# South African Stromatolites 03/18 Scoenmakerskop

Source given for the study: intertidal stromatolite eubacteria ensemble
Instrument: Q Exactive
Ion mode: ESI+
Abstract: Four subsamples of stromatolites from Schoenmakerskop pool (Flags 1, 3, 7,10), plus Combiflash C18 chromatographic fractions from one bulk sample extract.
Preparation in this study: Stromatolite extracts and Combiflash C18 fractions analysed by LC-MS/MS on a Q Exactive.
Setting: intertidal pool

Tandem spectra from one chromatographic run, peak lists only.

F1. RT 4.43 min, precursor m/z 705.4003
BEGIN PEAKS
#1 [177.089,10000]
#2 [207.099,8999]
#3 [283.152,5088]
#4 [301.162,1259]
#5 [253.141,607]
#6 [377.212,508]
#7 [329.195,347]
#8 [269.136,263]
END PEAKS

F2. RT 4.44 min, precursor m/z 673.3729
BEGIN PEAKS
#1 [177.088,10000]
#2 [207.099,8770]
#3 [283.152,4661]
#4 [301.162,1063]
#5 [253.141,597]
#6 [329.196,260]
#7 [648.431,233]
#8 [519.071,208]
END PEAKS

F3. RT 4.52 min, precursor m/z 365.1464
BEGIN PEAKS
#1 [365.145,10000]
#2 [140.144,873]
#3 [91.904,585]
#4 [81.071,556]
#5 [255.016,536]
#6 [168.795,498]
#7 [240.726,494]
#8 [85.019,475]
#9 [129.076,464]
#10 [115.951,438]
END PEAKS

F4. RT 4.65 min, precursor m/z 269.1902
BEGIN PEAKS
#1 [269.192,10000]
#2 [173.133,5283]
#3 [171.117,4829]
#4 [185.133,4407]
#5 [95.086,3855]
#6 [145.101,3818]
#7 [119.086,2983]
#8 [133.101,2778]
#9 [131.085,2578]
#10 [157.102,2377]
END PEAKS

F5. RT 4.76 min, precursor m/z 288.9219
BEGIN PEAKS
#1 [90.977,10000]
#2 [220.935,3223]
#3 [168.147,729]
#4 [167.143,559]
#5 [175.058,316]
#6 [215.088,250]
#7 [271.243,244]
#8 [207.005,243]
#9 [119.086,240]
#10 [249.249,215]
END PEAKS

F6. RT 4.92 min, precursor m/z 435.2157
BEGIN PEAKS
#1 [321.144,10000]
#2 [115.076,2661]
#3 [146.982,2544]
#4 [221.056,1110]
#5 [203.045,965]
#6 [90.977,808]
#7 [386.899,377]
#8 [141.089,370]
#9 [220.935,337]
#10 [109.085,325]
END PEAKS

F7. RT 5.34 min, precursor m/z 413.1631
BEGIN PEAKS
#1 [413.164,10000]
#2 [91.904,3912]
#3 [378.950,2282]
#4 [209.114,2160]
#5 [115.076,2135]
#6 [220.954,2131]
#7 [286.939,2030]
#8 [80.885,1755]
#9 [80.069,1721]
#10 [79.098,1594]
END PEAKS

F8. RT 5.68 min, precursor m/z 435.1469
BEGIN PEAKS
#1 [179.086,10000]
#2 [226.026,4092]
#3 [90.977,1045]
#4 [220.936,572]
#5 [433.344,368]
#6 [178.077,339]
#7 [83.086,309]
#8 [166.921,296]
#9 [339.371,283]
#10 [91.904,270]
END PEAKS

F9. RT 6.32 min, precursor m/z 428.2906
BEGIN PEAKS
#1 [231.078,10000]
#2 [287.141,5513]
#3 [175.016,5054]
#4 [111.117,1917]
#5 [90.976,419]
#6 [397.257,393]
#7 [115.112,372]
END PEAKS

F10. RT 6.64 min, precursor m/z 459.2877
BEGIN PEAKS
#1 [253.120,10000]
#2 [459.288,1376]
#3 [413.369,1342]
#4 [95.086,344]
#5 [164.152,333]
#6 [204.183,318]
#7 [203.179,290]
#8 [121.102,227]
#9 [96.089,222]
#10 [190.168,210]
END PEAKS

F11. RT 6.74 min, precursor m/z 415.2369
BEGIN PEAKS
#1 [313.206,10000]
#2 [331.216,5605]
#3 [295.194,1234]
#4 [415.237,1086]
#5 [369.232,1055]
#6 [336.222,779]
#7 [220.936,508]
#8 [119.086,478]
#9 [90.977,444]
#10 [354.232,435]
END PEAKS

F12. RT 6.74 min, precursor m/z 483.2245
BEGIN PEAKS
#1 [437.219,10000]
#2 [198.989,4087]
#3 [363.183,2761]
#4 [353.270,1864]
#5 [381.193,1610]
#6 [391.212,839]
#7 [97.026,564]
#8 [278.895,442]
#9 [166.963,435]
#10 [353.308,383]
END PEAKS
